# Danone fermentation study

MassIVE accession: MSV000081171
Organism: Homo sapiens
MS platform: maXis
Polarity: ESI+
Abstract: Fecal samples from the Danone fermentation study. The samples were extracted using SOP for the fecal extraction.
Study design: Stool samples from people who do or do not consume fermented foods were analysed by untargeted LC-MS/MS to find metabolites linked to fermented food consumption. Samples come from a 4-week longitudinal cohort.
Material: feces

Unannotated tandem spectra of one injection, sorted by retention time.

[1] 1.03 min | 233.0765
[233.0771, 100]; [218.0606, 6]; [215.0243, 5]; [207.0538, 4]; [202.0612, 5]
[181.0205, 4]; [178.9942, 4]; [160.9944, 3]; [158.0104, 4]; [149.0293, 4]
[147.9618, 6]; [145.0169, 4]; [125.0966, 4]; [122.0605, 3]; [105.0324, 12]
[101.0323, 5]

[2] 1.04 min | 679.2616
[551.9355, 11]; [547.0758, 5]; [538.8339, 5]; [526.1418, 5]; [494.1491, 6]
[468.0941, 5]; [466.7334, 5]; [446.0714, 6]; [443.1794, 8]; [431.5139, 5]
[406.6926, 4]; [399.9506, 7]; [367.1457, 7]; [366.1427, 12]; [366.1070, 5]
[365.1353, 100]; [365.0879, 9]; [348.4329, 7]; [347.8857, 5]; [340.6750, 4]
[338.1083, 16]; [337.0999, 60]; [283.0596, 5]; [267.0565, 4]; [259.0322, 7]
[254.0216, 5]; [195.0331, 6]; [107.0754, 4]

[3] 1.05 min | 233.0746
[233.0773, 100]; [219.0157, 3]; [215.0056, 8]; [214.1756, 3]; [211.0356, 3]
[209.0648, 6]; [197.0100, 4]; [189.0397, 3]; [186.0264, 4]; [177.0861, 4]
[150.9758, 3]; [149.0392, 4]; [141.0890, 3]; [133.0759, 5]; [132.0570, 5]
[130.0743, 11]; [125.0956, 4]; [105.0337, 8]

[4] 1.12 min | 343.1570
[341.2256, 3]; [341.0598, 4]; [325.0049, 4]; [315.1232, 5]; [312.8647, 6]
[306.1328, 3]; [293.0996, 5]; [288.9666, 5]; [275.0573, 6]; [273.0710, 4]
[271.0645, 6]; [269.9590, 5]; [256.9392, 4]; [238.9227, 4]; [211.0272, 7]
[206.0799, 4]; [195.0998, 6]; [183.1003, 10]; [173.0105, 3]; [165.9665, 5]
[164.0751, 14]; [164.0493, 5]; [163.0743, 100]; [149.0602, 4]; [127.0398, 5]
[126.0645, 3]; [106.0381, 6]; [105.0342, 22]

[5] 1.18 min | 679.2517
[597.9013, 5]; [579.1150, 6]; [555.4645, 4]; [502.0522, 5]; [483.0294, 4]
[476.8783, 4]; [464.5623, 4]; [449.9902, 4]; [448.9579, 4]; [444.9556, 5]
[424.9817, 4]; [421.0129, 6]; [402.9279, 5]; [400.9103, 4]; [368.0909, 4]
[366.1375, 28]; [365.1351, 100]; [365.0948, 6]; [338.1098, 16]; [337.1796, 4]
[337.1030, 52]; [325.9433, 4]; [317.0008, 4]; [256.9505, 4]; [255.0591, 4]
[248.8436, 4]; [199.0715, 5]; [177.0919, 4]

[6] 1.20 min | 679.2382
[660.8270, 3]; [577.4872, 3]; [547.0290, 3]; [511.0973, 3]; [510.0645, 4]
[501.5261, 4]; [415.0339, 3]; [392.2985, 4]; [390.8412, 4]; [381.1175, 6]
[376.7032, 4]; [366.1327, 25]; [365.1372, 100]; [365.0649, 4]; [338.1064, 7]
[337.1054, 38]

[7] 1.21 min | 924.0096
[922.0091, 100]; [789.9913, 11]; [677.9783, 9]; [565.9642, 5]; [247.9321, 4]

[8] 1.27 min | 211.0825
[211.0834, 49]; [196.0640, 11]; [195.1457, 6]; [193.0817, 6]; [176.9776, 5]
[165.0382, 8]; [162.0085, 5]; [156.0042, 5]; [151.0565, 5]; [150.0601, 7]
[149.0602, 100]; [143.9980, 5]; [138.1244, 6]; [134.0144, 4]; [109.0992, 9]
[107.0860, 6]; [106.0478, 8]; [105.0341, 44]; [97.0292, 4]; [96.0464, 6]
[84.9584, 7]

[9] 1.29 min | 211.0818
[211.0824, 33]; [197.0491, 6]; [196.2244, 7]; [196.0550, 14]; [195.1194, 6]
[189.0527, 5]; [188.1115, 6]; [184.1268, 12]; [177.0502, 11]; [167.0276, 4]
[161.0430, 8]; [154.0611, 6]; [150.1373, 11]; [150.0577, 12]; [149.0601, 100]
[135.0797, 7]; [129.9433, 5]; [117.8501, 7]; [105.0362, 16]; [96.0455, 6]
[95.0852, 7]

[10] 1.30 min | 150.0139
[139.0473, 13]; [135.1055, 19]; [135.0828, 11]; [135.0416, 9]; [134.9445, 11]
[132.0060, 11]; [127.0516, 15]; [123.0393, 9]; [122.0208, 9]; [105.0345, 100]
[98.0149, 19]; [95.0477, 15]; [77.0401, 26]

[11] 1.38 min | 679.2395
[676.1714, 4]; [637.5374, 4]; [618.6041, 3]; [617.6451, 4]; [597.9286, 4]
[586.1715, 4]; [500.9643, 4]; [476.0309, 4]; [469.1361, 4]; [394.9648, 4]
[369.9324, 3]; [367.0704, 4]; [366.1336, 29]; [365.1352, 100]; [365.0173, 4]
[338.1071, 10]; [337.1034, 50]

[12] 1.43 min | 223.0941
[223.0958, 100]; [216.9794, 6]; [209.9757, 7]; [208.9841, 5]; [204.0436, 9]
[200.1464, 11]; [194.0527, 7]; [189.0511, 7]; [182.9400, 9]; [177.0523, 11]
[159.9688, 16]; [139.1203, 6]; [123.8373, 6]; [121.0678, 7]; [119.0461, 5]
[118.9176, 5]; [115.0476, 9]; [107.0507, 5]; [97.1003, 5]

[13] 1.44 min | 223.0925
[223.0962, 100]; [208.0470, 10]; [207.0954, 7]; [204.1004, 6]; [201.0528, 10]
[200.9553, 8]; [199.0256, 6]; [197.0102, 6]; [190.9579, 12]; [176.9824, 8]
[175.9821, 10]; [160.0385, 9]; [154.9232, 6]; [143.1088, 9]; [142.0440, 16]
[136.9317, 6]; [124.0870, 10]; [118.0173, 8]; [105.0456, 10]

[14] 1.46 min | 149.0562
[149.0588, 100]; [140.0306, 2]; [139.9825, 2]; [123.0799, 2]; [105.0328, 16]

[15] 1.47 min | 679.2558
[659.1011, 4]; [640.5337, 5]; [580.9130, 3]; [572.8907, 4]; [541.0835, 4]
[485.1421, 4]; [475.1070, 3]; [473.3788, 4]; [464.0846, 5]; [455.0921, 3]
[440.5282, 5]; [431.9430, 3]; [384.0398, 6]; [377.0685, 4]; [366.1413, 35]
[365.1376, 100]; [349.0136, 4]; [338.1069, 8]; [338.0740, 5]; [337.1445, 5]
[337.1031, 49]; [261.0050, 3]; [215.0102, 4]; [209.0106, 3]; [197.0084, 3]

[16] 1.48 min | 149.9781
[149.9754, 79]; [138.0465, 26]; [135.1001, 28]; [132.0041, 23]; [131.0822, 16]
[122.0241, 38]; [106.0409, 15]; [105.0327, 100]; [99.0022, 22]; [84.9609, 19]

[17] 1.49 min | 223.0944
[223.0922, 100]; [219.0382, 7]; [212.9504, 12]; [210.0117, 7]; [205.0753, 5]
[203.0656, 7]; [200.9695, 7]; [195.1319, 5]; [189.0397, 15]; [181.1273, 10]
[177.9566, 6]; [176.9779, 7]; [176.0676, 7]; [120.0777, 7]

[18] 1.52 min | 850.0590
[850.0493, 19]; [839.3446, 6]; [809.0108, 29]; [807.9980, 100]; [743.3842, 13]
[731.4948, 8]; [691.7906, 6]; [681.5512, 7]; [670.7008, 7]; [611.5601, 7]
[569.5349, 8]; [564.1873, 6]; [559.9100, 8]; [548.2047, 9]; [488.3430, 11]
[455.0302, 7]; [419.9709, 8]; [416.9321, 6]; [406.8185, 8]; [391.9313, 7]
[387.0673, 7]; [377.4016, 8]; [369.2303, 9]; [330.9742, 10]; [313.1749, 9]
[183.9548, 8]; [175.9853, 6]; [94.9358, 8]

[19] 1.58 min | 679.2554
[642.1004, 6]; [560.5212, 6]; [548.1606, 6]; [523.9472, 6]; [517.0048, 4]
[470.1169, 5]; [451.5487, 9]; [432.5051, 4]; [405.0284, 5]; [368.0338, 5]
[367.1451, 8]; [366.1407, 17]; [365.1360, 100]; [365.0953, 15]; [351.0300, 4]
[339.1063, 7]; [338.1122, 13]; [338.0713, 5]; [337.1003, 88]; [335.0463, 4]
[318.9449, 5]; [265.1496, 6]; [261.1095, 4]; [239.0582, 4]; [228.0600, 6]
[227.0351, 7]; [163.0651, 4]; [127.0388, 5]

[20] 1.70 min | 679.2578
[575.0106, 4]; [547.2167, 4]; [531.0173, 4]; [522.0380, 4]; [515.1154, 3]
[469.1857, 4]; [430.5002, 4]; [395.1380, 3]; [367.1296, 5]; [366.1408, 28]
[365.1363, 100]; [364.9344, 3]; [347.3060, 4]; [338.1094, 20]; [337.1033, 53]
[337.0320, 3]; [283.9716, 3]; [210.0526, 3]; [199.0243, 3]

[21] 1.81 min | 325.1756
[325.1738, 100]; [323.1683, 7]; [307.1243, 7]; [307.0323, 5]; [285.0556, 4]
[282.1386, 5]; [275.1538, 6]; [265.1255, 5]; [263.0789, 6]; [257.0766, 7]
[246.9861, 7]; [242.0943, 5]; [232.1099, 6]; [224.0297, 6]; [223.0950, 6]
[215.0217, 8]; [211.9519, 5]; [211.0743, 9]; [208.0978, 10]; [207.1109, 46]
[177.0639, 4]; [169.0542, 5]; [163.0026, 5]; [155.0973, 7]; [146.0878, 6]
[146.0577, 6]; [134.0618, 5]; [84.0791, 6]

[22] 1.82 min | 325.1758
[325.1751, 100]; [323.1543, 4]; [310.0488, 3]; [303.0890, 3]; [291.1226, 4]
[280.1591, 3]; [279.0793, 3]; [270.8765, 3]; [239.1726, 3]; [238.8854, 3]
[233.0863, 3]; [223.0478, 3]; [222.0775, 3]; [221.0685, 3]; [207.1105, 18]
[197.0135, 4]; [191.0685, 4]; [180.0715, 3]; [175.1479, 4]; [171.8194, 4]
[165.0535, 3]; [163.0843, 3]; [155.0816, 3]; [148.1008, 5]; [146.0581, 3]
[145.0717, 5]; [130.0516, 3]; [113.0938, 3]

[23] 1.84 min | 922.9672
[790.9888, 12]; [789.9925, 100]; [678.9675, 13]; [677.9768, 73]; [675.9833, 7]
[657.9698, 13]; [566.9619, 9]; [565.9614, 33]; [563.9732, 6]; [545.9532, 11]
[454.9332, 8]; [453.9492, 17]; [451.9505, 9]; [433.9427, 10]; [431.9492, 6]
[342.9204, 6]; [341.9361, 9]; [339.9396, 10]; [321.9279, 30]; [319.9330, 9]
[299.9250, 12]; [256.9659, 7]; [250.9106, 15]; [248.9191, 9]; [247.9326, 27]
[246.9196, 6]; [245.9363, 10]; [229.9209, 12]

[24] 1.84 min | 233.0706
[226.9589, 46]; [219.0201, 28]; [215.0968, 60]; [215.0219, 28]; [197.0113, 30]
[178.9994, 32]; [168.0436, 60]; [163.0825, 58]; [159.1047, 54]; [158.1010, 46]
[157.0831, 53]; [155.0668, 40]; [131.0021, 42]; [112.9921, 28]; [105.0321, 100]
[95.0487, 30]

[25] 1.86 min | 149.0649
[147.0323, 6]; [140.9511, 5]; [135.1045, 19]; [108.9868, 5]; [106.0397, 6]
[105.0334, 100]; [95.0497, 6]

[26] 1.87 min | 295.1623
[295.1656, 100]; [293.1737, 5]; [287.1513, 7]; [287.0294, 6]; [279.1665, 7]
[276.1216, 5]; [275.2554, 9]; [274.9583, 7]; [267.0670, 6]; [264.9689, 5]
[264.0974, 5]; [259.0439, 6]; [219.0237, 6]; [215.0292, 9]; [201.1291, 7]
[195.1129, 14]; [195.0839, 5]; [189.1266, 5]; [181.1215, 6]; [153.0125, 5]
[145.0476, 8]; [143.0841, 8]; [135.0884, 7]; [123.9801, 7]; [121.9656, 7]
[117.0869, 6]; [107.0494, 5]; [96.0431, 5]

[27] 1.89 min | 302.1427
[281.0851, 8]; [273.1117, 10]; [266.0995, 6]; [260.9936, 7]; [260.0787, 11]
[255.1372, 6]; [247.1053, 7]; [238.1657, 7]; [234.9979, 6]; [225.0584, 7]
[215.1652, 10]; [215.1189, 7]; [201.0968, 7]; [199.0306, 6]; [193.0004, 6]
[191.1092, 6]; [188.0345, 6]; [185.0844, 6]; [183.1076, 8]; [182.9852, 7]
[161.0613, 7]; [157.1191, 7]; [149.1145, 8]; [143.1045, 8]; [137.0593, 100]
[129.1006, 6]; [125.0579, 6]; [85.0991, 9]

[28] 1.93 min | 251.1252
[251.1272, 100]; [248.0097, 4]; [245.9732, 4]; [235.1791, 5]; [234.9459, 4]
[233.0446, 6]; [230.0618, 6]; [226.9436, 6]; [222.1045, 5]; [209.9924, 5]
[208.0863, 8]; [208.0699, 7]; [207.1114, 5]; [207.0918, 6]; [200.8498, 4]
[198.1992, 7]; [197.1278, 4]; [192.0392, 5]; [174.0355, 4]; [170.0108, 6]
[134.0618, 4]; [132.0785, 5]; [125.0607, 4]; [105.0358, 13]; [104.0696, 4]
[99.1148, 4]; [98.9766, 4]; [84.9641, 4]

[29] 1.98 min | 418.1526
[418.1508, 10]; [416.1661, 8]; [336.0670, 8]; [331.1243, 9]; [319.0998, 8]
[303.0862, 100]; [303.0469, 10]; [294.1017, 10]; [272.1935, 9]; [271.0538, 12]
[259.0300, 8]; [256.0670, 8]; [246.1246, 9]; [234.0727, 11]; [233.0819, 22]
[221.0802, 18]; [219.0600, 8]; [212.0943, 9]; [211.0037, 8]; [205.0807, 8]
[202.0827, 8]; [186.1246, 9]; [181.0486, 10]; [153.0366, 10]; [151.0380, 41]
[129.1391, 8]; [123.0438, 8]; [116.0681, 23]

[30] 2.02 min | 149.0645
[138.9852, 9]; [135.1017, 10]; [134.1002, 31]; [120.0834, 15]; [105.0332, 100]

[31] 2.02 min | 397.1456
[397.1493, 100]; [395.1844, 8]; [395.1530, 9]; [372.1840, 8]; [352.0738, 8]
[351.1796, 10]; [340.9790, 8]; [337.1080, 18]; [336.1947, 10]; [319.1164, 10]
[319.0536, 9]; [312.1103, 9]; [277.1128, 8]; [252.0965, 8]; [247.9855, 9]
[243.0272, 8]; [225.9845, 8]; [216.0755, 8]; [215.0200, 14]; [201.0402, 8]
[181.1005, 11]; [150.0938, 7]; [149.0531, 8]; [145.1066, 10]; [141.0740, 13]
[111.0445, 10]; [101.0662, 10]; [97.0293, 10]

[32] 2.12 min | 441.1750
[441.1701, 100]; [439.1953, 14]; [422.6893, 9]; [416.4419, 9]; [401.1441, 10]
[381.1302, 8]; [366.9316, 8]; [343.1895, 10]; [339.0353, 8]; [325.0720, 8]
[289.0463, 11]; [275.9186, 9]; [260.0789, 11]; [256.0673, 9]; [254.9561, 8]
[249.1156, 10]; [241.0407, 8]; [233.0762, 15]; [232.9899, 9]; [214.1070, 8]
[202.0463, 20]; [196.0721, 9]; [185.0413, 13]; [180.9012, 8]; [162.0898, 8]
[151.0450, 10]; [142.0545, 8]; [123.0443, 10]

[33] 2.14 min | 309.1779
[309.1806, 100]; [307.2273, 7]; [307.1241, 6]; [292.1640, 7]; [257.9815, 4]
[250.0621, 5]; [249.1049, 5]; [247.0989, 5]; [229.1026, 5]; [226.9849, 5]
[219.1041, 6]; [212.1067, 5]; [209.1285, 29]; [193.0941, 6]; [187.0954, 6]
[176.0466, 6]; [169.0762, 5]; [165.1029, 4]; [163.0783, 6]; [159.0729, 4]
[157.1024, 4]; [155.0294, 4]; [139.0387, 10]; [129.0484, 5]; [98.9756, 5]
[98.0613, 4]; [96.0470, 5]; [85.0633, 5]

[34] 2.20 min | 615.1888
[338.1076, 21]; [337.1052, 100]; [337.0591, 4]; [302.0748, 4]; [301.0708, 16]

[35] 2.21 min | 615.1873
[338.1073, 19]; [337.1039, 100]; [301.0716, 13]

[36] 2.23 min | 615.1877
[439.9968, 4]; [409.1794, 3]; [371.1961, 3]; [338.1059, 23]; [337.1056, 100]
[302.0771, 5]; [301.0724, 23]

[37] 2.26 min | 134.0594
[134.0599, 100]; [106.0613, 15]

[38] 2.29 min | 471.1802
[471.1822, 100]; [469.1981, 7]; [469.1627, 13]; [468.6708, 4]; [468.2513, 5]
[468.1909, 8]; [461.1699, 5]; [406.1747, 5]; [352.1372, 4]; [337.1035, 5]
[336.1280, 7]; [333.1385, 5]; [322.1071, 5]; [317.1506, 5]; [289.0915, 4]
[248.1169, 5]; [243.0913, 8]; [235.0894, 8]; [225.1540, 4]; [219.0682, 4]
[200.1278, 6]; [170.1092, 5]; [169.1040, 5]; [168.0056, 6]; [142.0619, 4]
[132.0493, 4]; [125.0609, 4]; [109.0285, 4]

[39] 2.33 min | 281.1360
[281.1378, 100]; [276.8500, 4]; [267.0571, 3]; [265.1402, 11]; [265.1095, 6]
[263.1235, 4]; [261.0450, 3]; [260.1229, 3]; [236.1192, 3]; [233.0678, 3]
[229.1385, 4]; [227.0074, 5]; [219.0980, 3]; [217.1045, 4]; [209.1315, 3]
[204.0477, 4]; [193.0121, 4]; [191.0048, 3]; [186.0017, 3]; [182.0844, 5]
[178.9992, 3]; [160.8582, 3]; [158.0086, 3]; [157.0137, 4]; [155.0159, 4]
[149.0682, 6]; [143.0933, 4]; [123.0461, 4]

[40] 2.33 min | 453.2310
[453.2309, 100]; [450.2128, 5]; [449.1763, 4]; [435.2140, 19]; [435.1385, 5]
[426.6604, 5]; [417.1712, 4]; [399.0990, 4]; [397.0703, 6]; [396.2264, 4]
[354.6685, 4]; [338.1262, 4]; [301.0868, 4]; [300.1631, 4]; [283.1477, 6]
[278.0196, 5]; [267.0691, 4]; [264.0811, 6]; [251.1772, 4]; [227.0980, 3]
[220.0817, 4]; [205.0835, 3]; [196.0769, 4]; [166.0929, 4]; [158.9964, 3]
[144.0390, 5]; [142.0842, 4]; [140.0614, 3]

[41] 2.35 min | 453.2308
[453.2286, 100]; [438.1046, 9]; [435.2306, 21]; [433.1918, 9]; [378.0378, 8]
[373.0209, 8]; [360.0573, 10]; [354.1778, 8]; [349.9987, 9]; [340.1612, 9]
[337.1620, 9]; [310.9984, 8]; [308.2768, 9]; [306.1511, 7]; [298.0928, 11]
[279.1932, 8]; [265.0081, 8]; [249.1207, 9]; [249.0718, 7]; [207.9624, 10]
[197.0170, 15]; [177.0923, 9]; [164.0945, 9]; [162.0435, 9]; [149.0605, 12]
[140.0708, 12]; [122.0579, 8]; [114.0644, 9]

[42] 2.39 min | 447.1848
[447.1839, 100]; [445.2226, 11]; [445.1491, 12]; [436.2281, 9]; [403.4827, 8]
[396.0712, 8]; [390.1777, 8]; [376.1867, 7]; [368.1064, 7]; [357.1678, 10]
[350.9940, 9]; [317.1189, 13]; [310.1072, 7]; [304.1820, 11]; [300.0754, 8]
[291.0594, 8]; [261.0454, 9]; [256.0427, 8]; [252.1205, 7]; [233.1004, 9]
[227.0811, 7]; [226.1054, 8]; [207.0995, 7]; [188.0943, 7]; [163.1263, 7]
[163.0749, 9]; [159.1159, 8]; [136.9296, 8]

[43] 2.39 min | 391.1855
[391.1830, 100]; [389.1774, 7]; [389.1376, 8]; [375.2105, 8]; [372.0565, 13]
[370.7928, 8]; [365.0525, 7]; [361.0100, 9]; [355.9635, 10]; [345.1338, 7]
[301.1813, 8]; [295.0661, 8]; [292.0813, 8]; [280.0418, 7]; [273.1174, 19]
[271.0791, 7]; [245.1303, 12]; [233.0751, 10]; [231.0588, 8]; [225.1214, 6]
[221.0440, 7]; [199.0817, 10]; [167.0324, 8]; [163.0977, 7]; [149.0584, 7]
[132.0842, 7]; [128.0619, 6]; [126.0904, 8]

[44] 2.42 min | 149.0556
[149.0583, 100]; [135.1045, 2]; [134.0401, 2]; [132.0002, 1]; [130.0077, 1]
[121.0595, 2]; [106.0342, 2]; [105.0322, 17]; [95.0460, 3]

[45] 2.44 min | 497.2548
[497.2599, 100]; [495.2707, 14]; [495.2211, 8]; [480.2454, 9]; [479.2414, 19]
[478.1336, 6]; [453.1937, 6]; [446.2593, 7]; [437.2312, 6]; [407.1327, 6]
[393.1648, 6]; [325.1418, 6]; [315.1078, 6]; [295.0974, 7]; [281.1187, 6]
[275.0802, 8]; [272.1077, 7]; [271.0911, 10]; [267.0645, 6]; [240.0387, 6]
[237.1005, 6]; [213.0920, 6]; [209.1127, 6]; [183.0780, 6]; [154.1192, 7]
[137.0582, 6]; [97.0296, 7]; [83.0476, 10]

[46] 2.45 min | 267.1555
[267.1540, 100]; [250.1082, 2]; [249.1532, 3]; [249.1109, 4]; [247.2514, 3]
[221.1246, 4]; [215.0205, 2]; [214.1360, 2]; [214.1187, 3]; [209.1223, 3]
[207.0905, 3]; [201.9758, 3]; [201.0428, 3]; [199.0608, 3]; [198.0129, 3]
[182.0805, 6]; [179.1183, 3]; [177.0894, 2]; [173.1334, 2]; [173.0772, 3]
[167.0760, 4]; [163.0694, 3]; [162.1374, 3]; [161.0922, 2]; [160.0586, 3]
[105.0303, 3]; [98.9767, 2]; [93.0702, 2]

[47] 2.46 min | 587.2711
[587.2672, 100]; [585.2425, 12]; [570.2697, 7]; [569.2598, 11]; [528.1633, 7]
[483.7545, 10]; [466.1831, 7]; [451.5204, 8]; [443.2390, 6]; [437.1542, 7]
[403.1388, 7]; [367.1581, 8]; [366.1637, 9]; [365.1358, 8]; [343.1726, 6]
[337.1029, 8]; [333.0767, 6]; [307.1231, 9]; [297.1400, 7]; [282.1128, 6]
[277.1530, 7]; [277.1036, 7]; [271.0080, 6]; [259.0981, 8]; [205.1247, 9]
[181.0499, 6]; [179.0620, 6]; [167.0731, 7]

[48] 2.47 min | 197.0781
[197.0753, 100]; [179.0726, 5]; [178.1249, 9]; [174.0035, 7]; [173.0524, 7]
[151.1134, 7]; [138.9473, 6]; [138.0240, 7]; [136.1225, 7]; [135.0763, 10]
[133.9615, 5]; [133.1003, 8]; [127.0072, 9]; [124.9585, 8]; [112.1136, 6]
[109.1026, 8]; [91.0541, 8]

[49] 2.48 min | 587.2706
[587.2692, 100]; [585.1364, 7]; [571.2673, 12]; [569.2691, 18]; [552.2837, 6]
[467.7231, 9]; [455.1155, 8]; [443.2201, 8]; [432.2011, 7]; [428.1112, 6]
[417.1722, 8]; [409.1468, 9]; [400.1932, 7]; [384.1832, 6]; [383.1564, 7]
[347.1512, 6]; [325.0761, 7]; [275.1071, 6]; [268.0527, 8]; [267.1109, 7]
[225.0920, 8]; [197.0121, 7]; [187.0728, 7]; [169.1083, 6]; [165.0600, 8]
[154.0969, 8]; [150.0669, 7]; [139.0366, 11]

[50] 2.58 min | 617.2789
[617.2776, 100]; [614.2142, 10]; [600.2800, 5]; [599.2968, 17]; [582.2823, 7]
[567.1632, 6]; [545.2448, 6]; [515.4584, 5]; [493.2308, 6]; [469.1726, 7]
[455.1738, 5]; [424.1112, 5]; [415.1877, 6]; [351.1503, 6]; [347.1518, 6]
[338.0755, 6]; [337.1006, 25]; [307.1459, 6]; [299.0804, 5]; [290.1567, 5]
[257.1208, 6]; [256.0400, 6]; [255.0990, 13]; [241.1418, 5]; [225.1179, 6]
[178.0667, 6]; [161.0103, 6]; [118.0840, 5]

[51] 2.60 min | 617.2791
[617.2777, 100]; [614.3615, 9]; [614.2582, 11]; [602.1807, 11]; [601.2750, 20]
[599.2626, 43]; [596.1736, 9]; [589.2217, 11]; [567.1264, 11]; [518.5945, 10]
[514.0038, 10]; [512.1894, 11]; [510.6777, 10]; [498.5976, 9]; [473.1073, 9]
[403.1454, 8]; [339.0997, 15]; [337.1030, 15]; [309.9562, 8]; [309.1107, 10]
[307.1472, 12]; [307.1027, 12]; [303.1459, 9]; [255.1041, 16]; [229.0947, 9]
[219.0658, 13]; [215.1107, 9]; [181.0477, 10]
